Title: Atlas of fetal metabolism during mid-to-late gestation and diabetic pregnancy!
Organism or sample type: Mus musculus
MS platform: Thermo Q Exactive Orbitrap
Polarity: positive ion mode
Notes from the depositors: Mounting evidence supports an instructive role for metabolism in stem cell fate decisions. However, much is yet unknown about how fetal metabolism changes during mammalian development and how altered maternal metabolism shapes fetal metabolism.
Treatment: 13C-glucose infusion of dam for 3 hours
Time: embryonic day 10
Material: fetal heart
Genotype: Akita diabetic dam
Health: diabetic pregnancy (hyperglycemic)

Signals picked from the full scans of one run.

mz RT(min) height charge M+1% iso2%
948.7663 15.88 4.3e4 - - -
88.9785 15.88 4.2e4 - - -
292.9209 15.88 4.1e4 - - -
72.7583 15.88 3.9e4 - - -
885.2961 15.88 3.9e4 2 144 -
274.8148 15.88 3.8e4 - - -
718.8036 15.88 3.7e4 - - -
686.3313 15.88 3.6e4 - - -
707.8115 15.88 3.6e4 - - -
644.3409 15.88 3.6e4 - - -
550.8391 15.88 3.3e4 - - -
602.3493 15.88 3.1e4 - - -
603.8209 15.88 2.9e4 - - -
106.9736 15.88 2.8e4 - - -
86.5360 15.88 2.6e4 - - -
261.1212 15.88 2.5e4 - - -
874.3056 15.88 2.5e4 - - -
907.2779 15.88 2.2e4 - - -
101.0036 15.88 2.1e4 - - -
105.0428 15.93 2.7e5 - - -
614.8117 15.93 2.7e5 - - -
147.9982 15.93 2.6e5 - - -
663.8481 15.93 2.5e5 - - -
698.7938 15.93 2.4e5 - - -
579.8658 15.93 2.2e5 - - -
685.8301 15.93 2.1e5 - - -
906.7766 15.93 2.0e5 1 22 -
643.8388 15.93 1.9e5 - - -
769.8118 15.93 1.8e5 1 18 -
946.7963 15.93 1.7e5 - - -
760.7943 15.93 1.6e5 - - -
211.9520 15.93 1.5e5 - - -
747.8304 15.93 1.4e5 - - -
612.8384 15.93 1.2e5 - - -
926.7861 15.93 1.2e5 - - -
314.9027 15.93 1.2e5 - - -
517.8653 15.93 1.1e5 - - -
811.8034 15.93 1.1e5 - - -
186.9568 15.93 1.0e5 - - -
398.8851 15.93 1.0e5 - - -
70.3159 15.93 8.3e4 - - -
104.0088 15.93 7.9e4 - - -
759.3233 15.93 7.3e4 - - -
74.0972 15.93 7.0e4 - - -
146.1653 15.93 6.8e4 - - -
317.9162 15.93 6.5e4 - - -
506.8746 15.93 6.2e4 - - -
475.8741 15.93 6.1e4 - - -
79.6473 15.93 6.1e4 - - -
539.8478 15.93 5.7e4 - - -
749.8027 15.93 5.2e4 - - -
591.3582 15.93 4.8e4 - - -
581.8381 15.93 4.7e4 - - -
169.9800 15.93 3.5e4 - - -
728.3219 15.93 3.3e4 - - -
250.9334 15.93 3.3e4 - - -
354.8956 15.93 3.3e4 - - -
312.9073 15.93 3.1e4 - - -
335.1253 15.93 3.0e4 - - -
957.7863 15.93 3.0e4 - - -
98.3099 15.93 2.9e4 - - -
420.8671 15.93 2.9e4 - - -
634.8211 15.93 2.5e4 - - -
82.0896 15.93 2.4e4 - - -
74.2289 15.93 2.4e4 - - -
136.9499 15.93 2.4e4 - - -
237.1963 15.93 2.4e4 - - -
169.0052 15.98 2.3e5 - - -
168.9386 15.98 2.2e5 - - -
168.9402 15.98 1.9e5 - - -
168.9237 15.98 1.8e5 - - -
128.9642 15.98 1.7e5 - - -
234.9583 15.98 1.4e5 - - -
128.9452 15.98 1.3e5 - - -
190.9541 15.98 9.6e4 - - -
724.8173 15.98 9.1e4 - - -
598.8432 15.98 8.8e4 - - -
89.1080 15.98 8.6e4 - - -
296.9740 15.98 8.4e4 - - -
234.8203 15.98 7.7e4 - - -
168.9368 15.98 7.4e4 - - -
274.9608 15.98 7.4e4 - - -
168.9152 15.98 7.3e4 - - -
168.9623 15.98 6.8e4 - - -
209.9727 15.98 6.5e4 - - -
140.9716 15.98 5.8e4 - - -
234.9436 15.98 4.1e4 - - -
735.8074 15.98 3.9e4 - - -
330.1702 15.98 3.7e4 - - -
296.8579 15.98 3.7e4 - - -
212.9699 15.98 3.1e4 - - -
82.0270 15.98 3.0e4 - - -
72.0816 15.98 3.0e4 - - -
106.9841 15.98 2.9e4 - - -
866.7603 15.98 2.7e4 - - -
184.9614 15.98 2.6e4 - - -
228.9514 15.98 2.5e4 - - -
166.1077 15.98 2.0e4 - - -
794.8050 16.04 9.3e4 - - -
900.7690 16.04 9.1e4 - - -
682.8256 16.04 7.4e4 - - -
629.8440 16.04 7.3e4 - - -
693.8170 16.04 6.6e4 - - -
640.8346 16.04 6.5e4 - - -
609.8342 16.04 6.4e4 - - -
713.8260 16.04 5.7e4 - - -
568.7842 16.04 5.1e4 - - -
651.8258 16.04 4.3e4 - - -
180.9642 16.04 3.6e4 - - -
145.9803 16.04 2.5e4 - - -
652.7684 16.04 2.2e4 - - -
502.8390 16.09 2.7e5 1 9 -
458.8750 16.09 2.5e5 - - -
626.8400 16.09 2.5e5 - - -
732.8043 16.09 2.5e5 - - -
440.8388 16.09 2.3e5 - - -
710.8222 16.09 1.9e5 - - -
586.8216 16.09 1.9e5 - - -
462.8204 16.09 1.7e5 - - -
816.7867 16.09 1.5e5 - - -
670.8035 16.09 1.4e5 - - -
524.8210 16.09 1.1e5 - - -
692.7852 16.09 7.9e4 - - -
754.7857 16.09 7.8e4 - - -
336.8715 16.09 7.3e4 - - -
502.8129 16.09 6.6e4 - - -
608.8026 16.09 6.4e4 - - -
630.7849 16.09 6.4e4 - - -
838.7687 16.09 6.3e4 - - -
546.8033 16.09 5.0e4 - - -
690.8127 16.09 4.5e4 - - -
374.8669 16.09 4.1e4 - - -
144.9027 16.09 3.2e4 - - -
270.9004 16.09 2.9e4 - - -
798.7506 16.09 2.8e4 - - -
650.8212 16.09 2.6e4 - - -
144.9079 16.15 1.3e5 - - -
224.9126 16.15 1.0e5 - - -
144.9336 16.15 1.0e5 - - -
144.8823 16.15 8.3e4 - - -
144.9747 16.15 7.8e4 - - -
726.7958 16.15 7.0e4 - - -
832.7605 16.15 6.9e4 - - -
686.7778 16.15 6.9e4 - - -
916.7429 16.15 5.5e4 - - -
144.9323 16.15 5.3e4 - - -
708.7594 16.15 4.4e4 - - -
624.7761 16.15 4.0e4 - - -
358.8536 16.15 3.2e4 - - -
854.7417 16.15 3.1e4 - - -
582.8116 16.15 2.9e4 - - -
646.7597 16.15 2.8e4 - - -
656.8079 16.15 2.7e4 - - -
740.7888 16.15 2.5e4 - - -
139.1231 16.15 1.8e4 - - -
562.7766 16.15 1.7e4 - - -
412.8485 16.20 2.9e5 - - -
372.8300 16.20 2.0e5 - - -
580.8135 16.20 1.6e5 - - -
390.8665 16.20 1.5e5 - - -
496.8311 16.20 1.4e5 - - -
664.7957 16.20 1.3e5 - - -
474.8490 16.20 1.2e5 - - -
434.8305 16.20 1.1e5 - - -
412.8227 16.20 9.8e4 - - -
518.8127 16.20 9.7e4 - - -
642.8134 16.20 9.6e4 - - -
284.8763 16.20 9.4e4 - - -
748.7781 16.20 9.0e4 - - -
456.8127 16.20 7.7e4 - - -
478.7943 16.20 7.3e4 - - -
308.8561 16.20 6.6e4 - - -
602.7955 16.20 6.4e4 - - -
79.9904 16.20 6.3e4 - - -
560.8300 16.20 5.6e4 - - -
352.8456 16.20 5.4e4 - - -
414.8461 16.20 4.7e4 - - -
540.7947 16.20 4.3e4 - - -
810.7791 16.20 3.3e4 - - -
184.9875 16.20 3.1e4 - - -
770.7607 16.20 3.1e4 - - -
932.7174 16.20 2.9e4 - - -
786.7341 16.20 2.6e4 - - -
717.7780 16.20 2.6e4 - - -
724.7326 16.20 2.5e4 - - -
374.8279 16.20 2.4e4 - - -
706.7859 16.20 2.3e4 - - -
78.9639 16.20 2.3e4 - - -
476.8477 16.20 2.2e4 - - -
228.0068 16.20 1.7e4 - - -
436.8283 16.20 1.4e4 - - -
306.8840 16.26 2.5e5 - - -
268.8638 16.26 1.7e5 - - -
344.8400 16.26 1.7e5 - - -
322.8321 16.26 1.7e5 - - -
80.9545 16.26 1.6e5 - - -
574.8054 16.26 1.3e5 - - -
366.8221 16.26 1.3e5 - - -
428.8225 16.26 1.2e5 - - -
144.9737 16.26 1.1e5 - - -
596.7871 16.26 9.3e4 - - -
680.7694 16.26 7.4e4 - - -
284.8378 16.26 7.3e4 - - -
388.8039 16.26 6.6e4 - - -
144.8797 16.26 5.4e4 - - -
512.8051 16.26 5.3e4 - - -
308.8830 16.26 5.3e4 - - -
406.8405 16.26 5.0e4 - - -
764.7515 16.26 4.9e4 1 30 -
450.8044 16.26 4.8e4 - - -
246.8819 16.26 4.8e4 - - -
702.7510 16.26 4.2e4 - - -
124.9440 16.26 4.2e4 - - -
144.9353 16.26 4.1e4 - - -
658.7879 16.26 4.1e4 - - -
742.7688 16.26 3.8e4 - - -
848.7349 16.26 3.8e4 - - -
534.7865 16.26 3.8e4 - - -
428.7971 16.26 3.7e4 - - -
444.7963 16.26 3.5e4 - - -
576.8037 16.26 3.5e4 - - -
472.7868 16.26 3.5e4 - - -
494.7684 16.26 3.4e4 - - -
618.7692 16.26 3.4e4 - - -
324.8298 16.26 3.3e4 - - -
222.9019 16.26 3.3e4 - - -
272.0330 16.26 2.6e4 - - -
368.8198 16.26 2.6e4 - - -
430.8203 16.26 2.5e4 - - -
164.8978 16.26 2.5e4 - - -
78.9751 16.26 2.2e4 - - -
277.0949 16.26 2.1e4 - - -
556.7691 16.26 2.0e4 - - -
144.9370 16.26 1.9e4 - - -
674.7601 16.26 1.8e4 - - -
392.8643 16.26 1.8e4 - - -
870.7158 16.26 1.8e4 - - -
240.8865 16.26 1.7e4 - - -
662.7318 16.26 1.7e4 - - -
722.7598 16.26 1.4e4 - - -
404.7775 16.26 1.3e4 - - -
216.8680 16.31 2.8e5 - - -
138.9196 16.31 1.8e5 - - -
260.8577 16.31 1.6e5 - - -
178.8736 16.31 1.2e5 - - -
96.9283 16.31 1.0e5 - - -
322.8580 16.31 8.9e4 - - -
218.8661 16.31 5.5e4 - - -
160.8781 16.31 5.2e4 - - -
490.8229 16.31 5.1e4 - - -
590.7793 16.31 4.7e4 - - -
298.8134 16.31 4.7e4 - - -
346.8380 16.31 3.8e4 - - -
262.8558 16.31 3.6e4 - - -
612.7610 16.31 3.5e4 - - -
360.8140 16.31 3.5e4 - - -
780.7258 16.31 3.4e4 - - -
382.7959 16.31 3.2e4 - - -
718.7250 16.31 3.1e4 - - -
696.7432 16.31 2.7e4 - - -
338.8061 16.31 2.6e4 - - -
140.9176 16.31 2.5e4 - - -
324.8560 16.31 2.2e4 - - -
758.7422 16.31 2.1e4 - - -
802.7071 16.31 1.9e4 - - -
806.7415 16.31 1.8e4 - - -
288.0069 16.31 1.8e4 - - -
230.1402 16.31 1.8e4 - - -
598.7859 16.31 1.7e4 - - -
640.7505 16.31 1.7e4 - - -
683.7735 16.31 1.4e4 - - -
198.9231 16.31 1.3e4 - - -
510.7422 16.31 1.3e4 - - -
277.1992 16.31 1.3e4 - - -
886.6873 16.31 1.2e4 - - -
673.7813 16.31 1.1e4 - - -
421.1734 16.31 1.1e4 - - -
740.7061 16.31 1.0e4 - - -
160.9088 16.37 2.5e4 - - -
192.9650 16.37 2.5e4 - - -
814.7276 16.37 1.9e4 - - -
146.9805 16.37 1.6e4 - - -
775.7416 16.37 1.4e4 - - -
634.7427 16.37 1.4e4 - - -
725.7639 16.37 1.1e4 - - -
112.9802 16.43 1.1e5 - - -
152.9723 16.43 5.9e4 - - -
89.0692 16.43 1.6e4 - - -
641.7817 16.43 1.2e4 - - -
257.1493 16.49 8.8e3 - - -
212.0790 16.72 7.1e3 - - -
84.0815 16.72 5.6e3 - - -
796.6992 16.78 1.0e4 - - -
734.6992 16.78 1.0e4 - - -
880.6826 16.78 7.2e3 - - -
328.8817 16.78 6.4e3 - - -
656.7246 16.78 5.8e3 - - -
590.7791 16.84 3.5e4 - - -
628.7347 16.84 1.7e4 - - -
712.7171 16.84 1.5e4 - - -
528.7788 16.84 1.5e4 - - -
404.7778 16.84 1.3e4 - - -
466.7789 16.84 1.2e4 - - -
592.7772 16.84 1.0e4 - - -
446.7946 16.84 1.0e4 - - -
550.7604 16.84 9.8e3 - - -
444.7716 16.84 9.2e3 - - -
614.7593 16.84 7.9e3 - - -
113.1078 16.84 4.2e3 - - -
176.8756 16.90 2.8e5 - - -
216.8679 16.90 1.3e5 - - -
260.8577 16.90 5.8e4 - - -
178.8736 16.90 5.5e4 - - -
298.8135 16.90 5.2e4 - - -
360.8138 16.90 3.5e4 - - -
322.8580 16.90 3.3e4 - - -
444.7962 16.90 3.1e4 - - -
218.8660 16.90 2.7e4 - - -
382.7963 16.90 2.7e4 - - -
284.8377 16.90 2.5e4 - - -
606.7532 16.90 2.3e4 - - -
276.8316 16.90 2.1e4 - - -
338.8061 16.90 1.7e4 - - -
300.8116 16.90 1.6e4 - - -
506.7968 16.90 1.6e4 - - -
232.8420 16.90 1.5e4 - - -
460.7702 16.90 1.3e4 - - -
338.8319 16.90 1.3e4 - - -
422.8143 16.90 1.2e4 - - -
544.7523 16.90 9.8e3 - - -
728.6908 16.90 9.8e3 - - -
362.8116 16.90 9.6e3 - - -
320.8368 16.90 9.4e3 - - -
608.7510 16.90 8.7e3 - - -
384.7941 16.90 7.8e3 - - -
528.7418 16.90 5.7e3 - - -
228.1962 16.90 5.6e3 - - -
198.1238 16.90 4.7e3 - - -
177.0860 16.90 4.4e3 - - -
238.8911 16.96 1.9e4 - - -
340.8316 16.96 1.7e4 - - -
316.8152 16.96 1.3e4 - - -
172.9196 16.96 1.2e4 - - -
250.8435 16.96 1.1e4 - - -
422.7780 16.96 1.1e4 - - -
274.8585 16.96 1.0e4 - - -
356.8064 16.96 8.2e3 - - -
488.7474 16.96 7.8e3 - - -
304.8628 16.96 7.6e3 - - -
360.8295 16.96 7.4e3 - - -
254.8651 16.96 7.3e3 - - -
516.8437 16.96 7.1e3 - - -
344.8549 16.96 7.1e3 - - -
438.7526 16.96 6.1e3 - - -
79.0406 16.96 5.8e3 - - -
212.9120 16.96 5.7e3 - - -
118.1208 16.96 4.6e3 - - -
234.8699 17.02 3.3e4 - - -
156.9457 17.02 2.7e4 - - -
300.8414 17.02 2.4e4 - - -
194.8773 17.02 2.1e4 - - -
324.8569 17.02 1.8e4 - - -
258.8845 17.02 1.7e4 - - -
196.8783 17.02 1.6e4 - - -
153.9580 17.02 1.4e4 - - -
152.9203 17.02 1.3e4 - - -
406.8033 17.02 1.1e4 - - -
266.9070 17.02 1.0e4 - - -
200.9354 17.02 8.9e3 - - -
174.8962 17.02 8.5e3 - - -
258.8525 17.02 7.0e3 - - -
244.9253 17.02 6.8e3 - - -
316.8685 17.02 6.7e3 - - -
196.9382 17.02 6.1e3 - - -
512.7672 17.02 5.3e3 - - -
472.7738 17.02 5.2e3 - - -
200.1647 17.02 4.7e3 - - -
260.8827 17.02 4.4e3 - - -
119.0860 17.02 4.1e3 - - -
192.1597 17.02 3.9e3 - - -
158.9223 17.08 1.9e4 - - -
137.9805 17.08 1.5e4 - - -
142.0267 17.08 1.2e4 - - -
118.0616 17.08 9.7e3 - - -
390.8288 17.08 9.4e3 - - -
211.9574 17.08 8.8e3 - - -
394.8453 17.08 8.1e3 - - -
218.8600 17.08 7.0e3 - - -
112.9317 17.08 6.9e3 - - -
300.8946 17.08 6.1e3 - - -
235.9571 17.08 6.1e3 - - -
322.9027 17.08 4.7e3 - - -
183.1019 17.08 3.9e3 - - -
218.8959 17.14 5.3e4 - - -
178.9032 17.14 3.8e4 - - -
202.9182 17.14 3.2e4 1 15 22
284.8674 17.14 2.6e4 - - -
180.9043 17.14 2.5e4 - - -
242.9106 17.14 2.2e4 - - -
136.9465 17.14 2.0e4 - - -
